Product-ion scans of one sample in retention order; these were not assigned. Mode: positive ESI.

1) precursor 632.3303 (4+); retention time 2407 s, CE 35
m/z 567.706|5 574.740|5 588.269|4 592.381|15 596.018|13 599.384|17 716.787|11 717.820|3 750.129|13 755.894|3 756.803|4 759.538|6 760.643|5 761.608|18 762.588|7 765.929|100 766.962|3 789.468|4 792.730|5 794.208|17 798.876|90 799.641|14 1026.045|5 1854.985|3 1929.084|4 1933.649|7 1934.716|4 1962.859|3 1975.176|13 1976.846|4 1977.591|5 1983.465|15 1986.973|6 1989.349|6 1990.621|12 1994.646|8

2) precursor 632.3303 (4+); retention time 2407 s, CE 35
m/z 567.623|4 574.704|13 575.430|5 591.655|5 592.301|20 595.881|18 599.402|22 716.847|13 743.804|3 749.658|10 753.718|4 755.917|8 756.817|5 759.754|5 761.458|10 762.076|15 765.754|94 771.795|6 789.456|4 792.617|8 793.759|7 794.428|3 798.771|100 818.754|4 861.695|3 1025.817|4 1852.103|3 1908.079|4 1910.767|8 1920.793|6 1932.502|23 1942.339|11 1968.092|19 1988.760|10 1990.612|49 1998.357|4

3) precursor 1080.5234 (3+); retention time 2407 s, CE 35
m/z 589.306|26 720.202|20 791.229|31 904.213|22 922.927|39 931.750|27 958.699|33 964.844|45 970.442|28 993.984|17 1036.838|27 1037.772|33 1069.396|41 1160.417|100 1161.422|30 1168.941|72 1169.920|40 1217.130|59 1225.503|37 1226.295|20 1252.215|27 1253.065|21 1261.051|48 1261.949|17 1318.071|28 1318.906|18 1327.023|38 1383.295|17 1391.063|20 1786.979|79 1955.814|20 1956.939|23 1975.942|33 1988.627|70 1998.345|32 1999.593|84

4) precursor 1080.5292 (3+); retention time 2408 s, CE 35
m/z 589.297|17 720.138|16 791.279|35 904.370|29 922.730|54 931.411|58 959.081|22 964.962|43 970.818|27 993.808|33 1002.154|22 1036.782|25 1037.665|22 1068.882|17 1069.492|18 1160.383|87 1161.242|26 1168.883|100 1169.749|23 1216.735|28 1217.442|32 1225.404|59 1252.544|49 1260.739|32 1261.401|42 1318.309|42 1326.834|37 1382.638|30 1390.951|24 1490.480|15 1842.775|100 1964.007|15 1971.084|14 1976.845|20 1993.487|25 1998.660|26

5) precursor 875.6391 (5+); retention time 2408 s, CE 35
m/z 589.248|11 749.909|21 767.645|11 785.621|12 806.415|24 809.838|16 816.648|15 832.083|63 846.544|21 850.157|49 851.118|17 857.124|20 865.333|30 892.770|12 897.404|38 910.736|10 915.158|75 947.655|100 948.446|19 979.929|69 1007.584|14 1011.953|59 1040.780|19 1062.392|12 1922.063|26 1928.722|23 1936.790|15 1958.173|17 1962.223|28 1970.069|16 1971.968|19 1977.394|31 1980.145|75 1981.942|17 1990.527|15 1991.832|23

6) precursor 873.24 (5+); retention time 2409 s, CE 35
m/z 747.038|13 764.262|18 782.111|11 803.701|20 816.403|19 819.374|11 828.558|70 836.743|10 843.994|9 847.300|89 854.227|48 856.335|11 862.427|9 889.376|9 893.514|32 894.214|18 911.332|44 912.035|12 944.193|100 948.320|12 972.109|20 976.388|64 977.088|16 1004.054|31 1008.443|50 1037.107|16 1903.423|22 1910.346|13 1914.258|55 1946.318|11 1949.950|55 1957.200|17 1968.864|9 1984.463|13 1992.047|27 1996.753|11

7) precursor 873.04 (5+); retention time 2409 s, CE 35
m/z 703.750|6 746.529|29 782.198|7 791.123|7 803.649|11 813.997|8 816.008|7 824.086|15 827.968|8 828.633|41 829.788|10 843.875|13 846.133|6 847.384|42 851.216|6 854.125|16 861.025|8 862.247|11 893.683|30 910.678|7 911.534|31 915.275|6 943.614|10 944.250|69 972.083|6 976.419|52 977.322|6 994.835|10 1004.145|13 1008.373|34 1037.021|10 1940.431|10 1950.878|9 1983.771|100 1993.610|36 1999.260|42

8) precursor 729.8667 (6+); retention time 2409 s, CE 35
m/z 585.568|4 675.103|4 695.205|17 708.652|57 709.857|5 711.385|4 714.246|29 715.469|5 717.180|48 718.055|15 719.142|7 721.028|7 750.007|17 755.258|9 758.439|14 767.807|13 780.657|11 784.105|9 785.554|10 806.036|4 806.863|4 809.744|19 817.919|18 832.100|88 850.203|16 868.737|57 869.601|5 897.257|7 1884.112|5 1902.569|12 1913.416|16 1939.358|100 1956.130|5 1978.324|10 1992.831|13 1996.424|7

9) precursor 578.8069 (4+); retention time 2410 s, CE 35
m/z 255.123|3 537.641|4 542.444|100 567.379|4 568.227|3 642.538|6 650.487|3 667.359|2 668.207|3 669.393|2 671.552|6 684.391|5 690.332|59 690.996|17 694.369|6 707.801|2 713.123|3 716.783|17 722.659|28 723.286|16 726.674|6 742.978|3 743.763|3 778.314|5 780.829|3 952.688|3 1864.100|3 1878.326|3 1911.877|3 1947.952|5 1951.944|3 1954.492|16 1965.241|4 1966.924|3 1981.585|2 1989.633|3

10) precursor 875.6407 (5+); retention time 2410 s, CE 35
m/z 750.039|38 767.703|11 785.633|7 806.496|16 816.643|17 817.774|12 832.171|50 833.060|7 846.762|16 850.370|47 853.985|13 857.032|18 860.587|10 864.331|12 865.229|20 896.617|8 897.235|60 914.854|51 915.552|17 936.280|8 947.772|100 975.578|15 980.028|98 999.969|7 1007.834|8 1012.147|47 1040.525|12 1041.321|11 1062.472|19 1891.480|11 1903.981|9 1952.369|14 1969.037|42 1982.123|9 1989.003|10 1989.703|63

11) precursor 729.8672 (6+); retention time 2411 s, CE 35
m/z 675.160|5 694.281|6 695.412|41 705.858|10 708.720|78 709.668|6 714.225|21 716.745|14 717.360|70 718.327|17 749.967|20 750.629|6 755.175|12 758.598|16 767.720|15 780.514|14 784.236|26 785.308|5 806.169|9 809.768|18 810.429|6 817.999|25 832.168|100 850.197|26 868.050|8 869.034|49 1878.199|21 1894.997|22 1916.586|17 1944.944|30 1949.136|10 1953.692|54 1969.407|9 1991.710|11 1992.805|6 1995.859|13

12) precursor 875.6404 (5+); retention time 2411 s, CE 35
m/z 589.235|7 708.491|9 750.104|19 767.757|11 785.662|18 791.275|10 806.206|12 809.826|10 816.301|11 817.104|9 832.268|69 846.859|24 850.330|65 853.589|9 855.785|7 857.141|22 864.492|20 865.630|14 897.221|54 904.299|8 914.977|66 936.145|11 947.751|100 948.568|14 980.034|94 1007.857|13 1012.075|55 1025.492|10 1040.704|21 1063.098|7 1865.894|9 1905.439|29 1965.979|27 1973.897|10 1982.289|44 1989.347|33

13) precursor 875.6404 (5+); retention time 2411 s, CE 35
m/z 589.247|7 708.730|6 749.983|27 767.734|10 785.470|12 791.250|5 806.156|13 810.450|6 816.464|11 817.324|6 817.982|12 827.559|7 832.153|62 833.110|6 839.431|9 843.105|6 846.846|14 850.259|79 853.509|10 856.836|20 861.697|6 864.408|24 865.170|11 897.179|33 914.861|60 915.638|6 947.692|100 949.813|6 979.995|92 1007.825|17 1011.967|44 1025.597|11 1040.582|13 1157.963|6 1223.937|6 1994.929|8

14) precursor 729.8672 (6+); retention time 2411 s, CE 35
m/z 585.605|7 684.150|7 695.281|21 696.526|5 708.585|48 709.230|8 711.156|6 714.149|27 717.167|55 718.021|12 750.033|10 755.259|9 758.252|16 767.799|21 784.023|20 785.340|14 806.168|10 809.724|20 817.759|25 832.013|100 846.657|9 849.996|9 868.661|62 1877.697|7 1905.781|6 1917.946|8 1930.947|8 1941.164|6 1944.999|9 1972.535|6 1973.196|8 1984.441|6 1993.328|20 1994.556|8 1995.880|29 1998.661|8

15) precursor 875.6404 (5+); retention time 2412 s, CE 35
m/z 589.239|8 750.125|32 767.601|8 785.265|10 816.624|20 818.088|16 827.514|11 832.254|59 833.091|7 846.593|17 850.267|54 851.214|8 853.285|9 854.073|9 857.174|18 860.338|8 864.663|18 865.475|11 897.210|45 915.020|67 947.726|100 949.325|8 979.481|11 980.137|98 981.244|7 1007.559|12 1008.361|8 1012.154|56 1025.509|13 1040.857|34 1062.330|10 1109.047|7 1978.420|11 1993.582|6 1997.629|10 1999.278|29

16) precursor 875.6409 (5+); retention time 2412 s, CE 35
m/z 750.035|18 767.973|10 785.588|9 806.353|22 816.491|16 823.171|8 827.622|7 832.049|49 832.870|13 846.763|10 850.384|58 853.504|11 857.086|20 860.651|6 864.866|26 865.721|8 897.334|27 915.099|64 947.865|100 949.059|6 980.126|84 1007.880|16 1012.103|46 1025.527|6 1040.741|13 1041.396|9 1062.298|8 1063.016|10 1109.039|6 1874.777|16 1949.255|13 1955.424|32 1972.330|11 1984.763|9 1986.432|10 1998.248|24

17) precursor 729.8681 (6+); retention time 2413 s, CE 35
m/z 585.653|5 636.999|5 665.842|8 695.252|40 705.786|11 708.660|76 709.674|7 711.330|8 714.170|34 715.639|4 717.177|68 718.108|13 719.005|6 750.083|21 755.224|18 758.365|22 767.696|24 780.548|13 784.202|30 785.500|28 806.292|29 809.763|40 817.851|40 827.564|5 832.008|89 832.875|15 850.194|35 868.750|100 897.320|5 1899.494|11 1934.345|4 1946.228|5 1961.161|17 1973.389|6 1981.251|57 1986.477|11

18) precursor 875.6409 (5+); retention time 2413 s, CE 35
m/z 589.434|8 750.046|32 767.981|19 785.446|17 791.283|9 806.385|25 816.345|11 817.991|7 832.096|68 832.859|9 846.701|20 850.202|75 851.094|12 853.547|14 857.148|18 861.557|12 864.575|15 865.615|9 897.242|51 914.979|81 935.783|7 943.270|7 947.623|100 948.323|13 979.424|8 980.082|92 1007.594|23 1011.977|58 1025.620|10 1040.817|16 1062.649|12 1949.579|21 1970.540|48 1975.559|12 1978.298|25 1996.052|10

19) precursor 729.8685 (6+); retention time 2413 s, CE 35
m/z 684.178|4 694.465|5 695.425|28 696.224|5 708.725|58 711.035|4 714.168|16 714.910|5 717.307|75 718.302|9 719.125|6 721.348|6 749.858|7 755.226|9 758.446|13 759.131|4 767.979|20 780.583|9 784.211|29 785.676|20 806.061|8 809.777|32 817.777|19 832.198|100 835.746|5 846.781|7 850.178|33 850.939|3 868.804|73 896.925|5 914.644|3 1907.464|6 1940.236|3 1944.678|9 1949.260|3 1994.388|11

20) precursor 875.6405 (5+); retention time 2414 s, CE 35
m/z 749.844|18 750.617|7 767.771|9 785.487|12 791.067|6 806.411|22 810.147|14 816.570|17 817.803|10 829.547|6 832.299|84 846.782|13 850.274|59 851.332|6 853.974|12 857.221|27 865.421|22 897.218|52 898.308|8 915.177|70 947.842|100 975.576|7 980.080|92 981.912|7 999.525|6 1007.716|20 1012.073|41 1012.904|6 1025.605|8 1040.907|22 1062.915|13 1840.095|8 1890.799|19 1928.916|7 1943.971|80 1993.298|6

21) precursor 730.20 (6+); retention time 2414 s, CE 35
m/z 637.030|4 665.660|8 695.300|28 705.773|4 708.672|57 711.017|5 714.196|24 717.086|59 717.867|21 718.530|6 750.008|14 755.151|8 758.225|11 767.776|14 780.585|5 784.099|16 785.310|23 806.271|6 809.698|29 810.758|4 817.884|23 832.096|100 846.548|6 850.155|16 867.915|5 868.756|60 897.070|4 915.097|4 986.154|4 1929.330|12 1964.210|4 1971.296|5 1971.921|11 1979.576|9 1991.829|38 1992.752|18

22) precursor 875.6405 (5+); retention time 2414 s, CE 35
m/z 589.322|8 720.331|7 750.004|27 767.867|16 785.467|15 791.359|13 806.147|13 806.750|8 816.545|27 832.194|100 846.701|25 850.170|63 857.097|26 864.380|18 865.669|12 897.262|53 904.142|7 914.914|77 947.649|99 948.651|9 975.499|7 980.055|79 1003.652|7 1007.578|21 1011.990|44 1025.666|14 1040.789|31 1062.633|22 1862.344|28 1901.025|35 1921.036|7 1925.521|29 1934.808|32 1960.274|23 1968.448|18 1981.124|9

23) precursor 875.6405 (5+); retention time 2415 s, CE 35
m/z 589.184|8 750.124|22 750.930|8 767.908|11 806.408|10 816.350|11 817.815|10 832.203|54 846.841|13 850.460|60 853.797|9 857.070|16 859.975|8 864.881|19 865.649|19 897.184|26 897.902|9 914.526|8 915.174|67 947.850|100 980.011|65 980.803|12 1007.588|17 1008.539|8 1012.077|32 1025.701|10 1040.771|20 1062.566|11 1820.617|10 1927.650|10 1947.527|9 1968.401|10 1978.958|13 1979.842|16 1981.553|21 1987.551|35

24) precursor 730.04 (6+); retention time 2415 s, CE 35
m/z 695.211|54 705.639|5 708.561|56 709.512|6 714.246|32 717.140|55 718.098|19 749.985|9 755.155|12 758.388|14 767.611|23 780.375|9 784.009|26 785.297|24 806.165|19 809.572|17 810.304|7 815.717|4 817.796|28 832.014|100 833.062|13 850.057|20 868.404|29 869.064|26 886.331|7 1884.654|11 1889.768|5 1905.191|5 1912.206|6 1966.840|11 1970.832|22 1983.818|5 1990.244|58 1993.573|11 1997.478|5 1998.364|4

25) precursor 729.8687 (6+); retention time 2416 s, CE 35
m/z 666.028|5 691.916|5 695.445|31 708.696|47 709.688|4 714.244|40 717.223|64 718.024|23 718.721|7 750.151|17 755.158|17 756.218|5 758.263|21 767.549|11 768.212|7 780.597|5 784.143|11 785.462|13 806.201|9 809.795|18 817.776|12 823.156|4 832.091|100 833.216|6 846.833|4 850.126|20 868.511|31 869.270|30 1849.296|23 1915.984|5 1925.666|10 1935.119|7 1961.446|20 1971.582|5 1984.373|10 1985.207|28

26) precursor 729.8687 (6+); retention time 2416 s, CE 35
m/z 650.835|8 665.700|10 695.283|41 708.538|58 709.292|6 714.168|26 717.186|67 718.127|18 720.905|7 749.867|22 755.160|22 756.133|7 758.334|16 767.647|14 780.570|13 784.094|35 785.380|14 786.248|6 806.235|14 809.741|29 817.769|15 832.092|100 833.473|7 850.239|12 868.158|16 868.875|60 1860.203|5 1891.716|6 1925.787|24 1961.619|5 1964.991|9 1980.285|43 1983.764|33 1990.925|5 1993.745|5 1999.915|48

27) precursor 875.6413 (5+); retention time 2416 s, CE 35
m/z 589.297|10 750.045|25 750.889|16 767.710|15 785.649|22 791.230|9 806.271|16 806.892|15 816.477|19 817.540|11 832.137|63 832.842|14 846.865|32 850.297|75 851.174|22 857.176|26 864.480|16 865.423|19 897.394|51 904.219|13 915.150|67 947.762|100 948.455|24 975.550|10 979.707|26 980.337|95 1007.291|9 1008.129|13 1012.227|77 1025.613|13 1040.973|29 1062.604|13 1914.590|16 1966.068|17 1982.440|10 1998.819|11

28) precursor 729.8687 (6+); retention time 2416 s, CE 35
m/z 665.793|8 695.338|43 705.784|17 708.758|83 709.691|8 714.308|36 717.230|76 718.152|17 719.047|11 720.987|8 750.177|37 755.382|11 756.261|9 758.510|27 767.905|22 780.370|9 784.225|31 785.649|20 806.258|14 809.873|28 817.752|26 832.206|100 850.430|33 868.162|9 869.184|79 1816.775|14 1883.795|11 1925.515|14 1928.975|11 1952.423|39 1956.250|16 1961.394|52 1977.262|14 1978.701|9 1983.147|26 1986.106|35

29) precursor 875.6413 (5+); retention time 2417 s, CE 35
m/z 749.985|24 767.838|21 785.651|15 791.349|12 806.320|20 809.989|14 810.953|11 816.457|14 818.067|11 832.023|68 832.857|42 846.861|19 850.342|72 857.186|22 865.356|27 897.168|44 914.722|24 915.334|82 947.136|17 947.819|100 948.502|39 980.180|99 1007.633|14 1008.369|16 1011.857|36 1012.511|23 1025.587|11 1040.908|12 1062.782|19 1929.111|13 1965.080|15 1972.658|25 1984.079|15 1993.078|29 1994.124|13 1997.389|24

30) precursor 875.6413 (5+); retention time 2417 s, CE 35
m/z 589.224|15 750.139|46 767.710|15 785.536|12 791.331|11 806.470|26 816.536|25 817.569|11 818.489|10 832.147|72 832.786|27 847.045|33 850.339|100 853.541|12 857.161|18 865.306|31 897.242|75 910.953|9 914.672|28 915.273|69 947.641|94 948.309|40 979.955|70 980.680|43 1008.207|13 1012.215|67 1025.519|10 1036.511|9 1040.379|26 1040.999|24 1062.902|12 1950.656|23 1970.672|29 1980.732|10 1985.019|12 1987.299|40

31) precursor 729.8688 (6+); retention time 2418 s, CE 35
m/z 666.048|7 684.193|5 695.338|28 696.104|8 705.741|7 708.804|59 709.781|9 714.343|25 717.408|89 718.522|12 750.161|13 755.191|14 758.376|19 767.826|13 780.578|12 784.240|26 785.082|5 785.783|17 806.176|9 809.899|27 817.553|21 818.218|11 832.174|100 833.331|8 850.333|20 868.531|38 869.279|47 1877.826|7 1936.528|6 1955.180|5 1966.243|5 1967.735|9 1978.248|16 1985.497|14 1993.733|17 1995.303|17

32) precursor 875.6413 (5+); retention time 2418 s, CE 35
m/z 589.290|10 749.957|16 767.779|12 806.101|11 809.759|13 816.330|14 827.641|9 832.077|63 833.025|9 846.616|14 850.188|70 856.908|24 860.329|13 864.258|20 865.256|9 892.404|8 897.023|41 904.256|10 914.734|74 919.036|12 947.604|84 948.490|11 979.807|100 1007.797|15 1011.922|33 1025.569|11 1040.626|14 1062.263|15 1881.635|20 1896.581|37 1912.888|10 1936.558|12 1958.812|10 1971.584|19 1993.888|27 1996.297|11

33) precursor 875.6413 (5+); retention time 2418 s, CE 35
m/z 750.359|33 767.753|13 785.683|12 806.356|18 809.996|18 816.602|26 832.228|78 833.116|10 846.741|20 850.374|65 851.107|15 857.001|20 865.022|39 865.911|12 897.161|47 897.874|16 914.539|14 915.342|62 947.708|90 948.432|60 980.016|100 980.786|41 1007.767|20 1011.560|11 1012.334|49 1026.739|11 1041.422|19 1062.595|13 1901.667|21 1931.193|11 1956.267|11 1960.492|26 1970.097|19 1986.795|12 1987.862|22 1999.356|47

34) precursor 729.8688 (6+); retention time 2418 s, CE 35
m/z 694.869|12 695.614|55 708.746|92 709.678|10 714.292|40 717.322|85 718.159|25 721.280|17 750.322|15 755.138|19 758.506|23 767.956|40 780.577|13 784.364|35 785.575|36 806.274|32 809.818|41 817.711|34 818.489|10 832.077|100 832.769|51 850.288|37 868.420|37 869.082|51 1883.338|12 1918.739|25 1962.528|54 1972.192|10 1975.992|29 1983.208|12 1985.838|18 1986.942|11 1988.533|54 1992.309|66 1996.318|65 1997.286|40

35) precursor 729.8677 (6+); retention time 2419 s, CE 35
m/z 695.311|25 696.195|7 705.869|10 708.783|84 709.772|7 711.389|8 714.238|18 716.811|15 717.482|73 718.575|10 750.176|27 755.318|17 758.396|20 767.913|15 780.654|8 784.259|18 785.595|27 806.338|13 809.995|32 817.826|17 832.158|91 833.067|20 850.305|27 868.235|11 868.964|72 1847.787|11 1894.418|12 1943.484|10 1948.454|10 1955.609|18 1960.516|9 1963.303|46 1964.076|17 1976.343|33 1977.070|100 1992.603|9

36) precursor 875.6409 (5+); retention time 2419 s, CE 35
m/z 708.541|11 749.930|15 767.767|13 785.543|13 791.289|9 806.257|10 816.496|14 829.394|9 832.156|56 833.083|17 847.116|18 850.414|76 856.907|10 857.705|11 861.781|8 864.642|8 865.462|25 897.140|25 897.784|14 915.046|52 915.942|10 947.848|100 975.435|8 979.998|71 980.656|20 1007.472|15 1012.107|23 1040.695|8 1062.744|10 1886.910|23 1917.662|17 1937.227|14 1961.271|13 1977.000|29 1996.630|20 1999.783|29

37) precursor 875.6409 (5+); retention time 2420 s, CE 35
m/z 589.258|8 708.352|9 749.945|38 767.788|19 806.178|22 809.617|12 810.510|7 816.464|37 827.827|9 829.673|8 832.134|43 850.041|63 856.986|34 860.110|11 864.183|8 865.327|8 897.101|48 914.840|98 947.572|100 979.915|100 1007.504|18 1009.898|8 1011.947|41 1025.462|15 1040.664|17 1062.255|14 1919.862|22 1935.480|24 1936.926|9 1940.052|21 1946.893|16 1949.640|9 1964.618|8 1979.227|11 1988.341|72 1994.332|23

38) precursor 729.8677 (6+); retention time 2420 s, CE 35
m/z 694.358|5 695.416|23 696.516|4 705.962|12 708.849|67 711.487|6 714.311|28 717.321|63 718.310|13 721.193|12 750.078|11 755.168|15 758.295|18 767.858|27 780.775|10 784.221|21 785.638|20 806.258|11 809.992|19 817.857|14 827.594|7 829.305|4 831.633|11 832.322|100 833.602|7 846.539|5 850.281|25 868.500|42 869.310|29 886.484|6 1894.855|68 1962.767|10 1969.959|5 1981.791|38 1997.307|9 1998.213|4

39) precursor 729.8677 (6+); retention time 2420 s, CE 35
m/z 695.195|56 696.400|16 697.360|14 699.696|15 708.529|60 711.029|12 714.086|18 717.113|75 717.849|28 720.148|17 749.845|12 755.086|17 758.190|27 767.672|39 780.591|12 783.997|22 785.364|35 805.910|15 809.582|44 817.681|41 831.364|12 832.018|100 850.317|22 868.542|60 1934.180|66 1945.737|14 1950.147|13 1956.777|13 1966.460|16 1967.288|60 1976.528|15 1978.921|21 1980.149|56 1983.344|58 1994.589|12 1995.659|59

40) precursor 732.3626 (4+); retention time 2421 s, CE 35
m/z 626.250|7 675.198|14 678.155|5 678.848|7 679.758|9 695.910|17 700.376|100 701.217|6 708.744|23 711.091|10 713.173|73 714.352|8 716.270|6 716.950|8 719.285|89 720.647|10 723.589|53 774.574|8 780.407|49 821.452|6 823.410|70 835.780|7 860.280|10 866.079|42 872.408|6 904.540|27 933.392|15 938.919|13 1012.726|6 1891.730|16 1924.459|15 1938.603|10 1963.814|46 1974.200|9 1985.992|12 1998.791|6

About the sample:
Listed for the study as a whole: food metagenome, blank sample
MS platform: LTQ-FT (Thermo Fisher Scientific)
This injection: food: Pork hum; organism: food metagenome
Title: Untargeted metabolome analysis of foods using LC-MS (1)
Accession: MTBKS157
